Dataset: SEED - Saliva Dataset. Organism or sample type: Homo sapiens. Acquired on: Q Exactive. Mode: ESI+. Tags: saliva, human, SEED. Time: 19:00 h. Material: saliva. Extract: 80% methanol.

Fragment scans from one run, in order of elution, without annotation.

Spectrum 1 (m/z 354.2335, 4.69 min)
- INTENSE (above 30% of base peak): 354.2309
- MODERATE (10-30%): 99.0436 / 141.0550 / 85.0285 / 230.9741 / 276.0278

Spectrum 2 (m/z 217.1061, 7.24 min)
- INTENSE (above 30% of base peak): 217.1050
- MODERATE (10-30%): 80.9480
- FAINT (below 10%): 59.0497 / 141.0550 / 102.1117

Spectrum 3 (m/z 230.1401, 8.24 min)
- INTENSE (above 30% of base peak): 230.1418
- MODERATE (10-30%): 148.0867
- FAINT (below 10%): 77.4626 / 65.1384 / 100.8121 / 71.5880 / 53.5576 / 75.7636 / 69.1787 / 54.1247

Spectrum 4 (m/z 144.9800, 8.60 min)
- INTENSE (above 30% of base peak): 121.9662
- MODERATE (10-30%): 62.9295 / 103.9556
- FAINT (below 10%): 144.9823

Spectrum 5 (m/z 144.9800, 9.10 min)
- INTENSE (above 30% of base peak): 121.9663
- MODERATE (10-30%): 62.9295 / 103.9557
- FAINT (below 10%): 144.9823

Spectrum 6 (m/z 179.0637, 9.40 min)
- INTENSE (above 30% of base peak): 179.0643
- MODERATE (10-30%): 72.9376
- FAINT (below 10%): 137.0955 / 137.0706 / 161.0708 / 136.0860 / 137.0825 / 138.0659 / 137.1062 / 153.0349 / 52.0531

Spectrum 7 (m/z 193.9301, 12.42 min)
- INTENSE (above 30% of base peak): 135.0442 / 188.9247
- MODERATE (10-30%): 58.0656 / 193.9299 / 170.9140 / 84.9600
- FAINT (below 10%): 170.9728 / 119.0857 / 147.1170 / 141.9698 / 121.1012 / 109.0648 / 96.0815 / 165.0905 / 101.0982 / 130.8253
